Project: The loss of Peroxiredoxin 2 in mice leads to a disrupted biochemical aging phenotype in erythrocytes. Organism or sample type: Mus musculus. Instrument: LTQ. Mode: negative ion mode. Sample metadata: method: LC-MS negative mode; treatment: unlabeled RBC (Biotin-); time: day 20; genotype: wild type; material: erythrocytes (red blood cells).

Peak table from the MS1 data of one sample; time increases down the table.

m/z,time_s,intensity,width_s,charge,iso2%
485.6,382,9.6e2,3,-,-
614.7,382,9.5e2,5,-,-
300.2,383,5.0e3,18,-,-
245.1,383,3.9e3,8,-,-
326.4,383,2.8e3,3,-,-
344.6,383,2.5e3,3,-,-
325.3,383,2.4e3,3,-,-
234.1,383,2.2e3,9,-,-
431.8,383,2.0e3,3,-,-
354.7,383,2.0e3,3,-,-
380.0,383,1.9e3,3,-,-
444.8,383,1.6e3,5,-,-
496.5,383,1.4e3,3,-,-
345.6,383,1.3e3,5,-,-
346.7,383,1.2e3,4,-,-
288.0,383,1.2e3,3,-,-
462.7,383,1.1e3,2,-,-
586.4,383,1.1e3,3,-,-
639.5,383,1.1e3,2,-,-
604.5,383,9.8e2,7,-,-
635.3,383,9.5e2,4,-,-
302.3,383,2.8e3,8,-,-
474.7,383,2.5e3,2,-,-
478.5,383,2.3e3,4,-,-
466.4,383,2.3e3,4,-,-
370.7,383,2.1e3,3,-,-
377.1,383,1.4e3,4,-,-
367.0,383,1.4e3,3,-,-
391.7,383,1.2e3,4,-,-
606.1,383,1.1e3,3,-,-
404.7,383,1.1e3,2,-,-
435.7,383,9.8e2,4,-,-
719.1,383,9.4e2,2,-,-
236.2,384,3.0e3,4,-,-
378.4,384,2.8e3,3,-,-
524.5,384,1.9e3,7,-,-
541.8,384,1.9e3,3,1,-
363.1,384,1.7e3,5,-,-
581.3,384,1.5e3,3,-,-
353.5,384,1.5e3,6,-,-
355.5,384,1.4e3,2,-,-
442.6,384,1.4e3,3,-,-
343.8,384,1.3e3,4,-,-
348.5,384,1.3e3,3,-,-
603.5,384,1.2e3,5,-,-
432.7,384,1.2e3,2,-,-
458.7,384,1.2e3,9,-,-
575.9,384,1.2e3,3,-,-
359.9,384,1.1e3,2,-,-
608.7,384,1.1e3,6,-,-
323.4,384,1.1e3,3,-,-
501.5,384,1.0e3,4,-,-
584.6,384,9.9e2,4,-,-
482.9,384,1.6e3,4,-,-
308.7,384,1.6e3,6,-,-
335.6,384,1.6e3,2,-,-
394.6,384,1.3e3,2,-,-
388.7,384,1.3e3,3,-,-
369.2,384,1.2e3,4,-,-
679.3,384,1.1e3,3,-,-
660.6,384,1.1e3,6,-,-
464.1,384,9.7e2,7,-,-
590.2,384,9.4e2,4,-,-
274.7,385,5.4e3,14,-,-
338.3,385,2.6e3,4,-,-
260.0,385,2.4e3,14,-,-
406.8,385,1.8e3,5,-,-
457.8,385,1.7e3,5,-,-
346.2,385,1.4e3,5,-,-
494.2,385,1.2e3,5,-,-
538.7,385,9.9e2,5,-,-
583.6,385,9.7e2,2,-,-
434.6,385,2.3e3,5,-,-
636.8,385,1.7e3,2,-,-
460.5,385,1.7e3,6,-,-
572.6,385,1.4e3,3,-,-
637.5,385,1.4e3,4,-,-
446.4,385,1.2e3,2,-,-
513.7,385,1.2e3,2,-,-
503.7,385,1.1e3,2,-,-
472.9,385,1.1e3,2,-,-
324.4,385,1.0e3,5,-,-
623.4,385,9.3e2,3,-,-
273.1,386,3.0e3,13,-,-
315.1,386,2.6e3,5,-,-
216.2,386,2.4e3,25,-,-
492.8,386,2.0e3,5,-,-
416.4,386,1.6e3,3,-,-
380.9,386,1.5e3,3,-,-
352.4,386,1.3e3,3,-,-
563.6,386,1.1e3,3,-,-
274.0,386,4.1e3,8,-,-
385.0,386,1.4e3,2,-,-
374.4,386,1.4e3,4,-,-
368.5,386,1.3e3,11,-,-
428.0,386,1.2e3,2,-,-
561.4,386,1.2e3,3,-,-
600.6,386,1.1e3,3,-,-
347.2,386,9.2e2,3,-,-
295.3,386,2.9e3,2,-,-
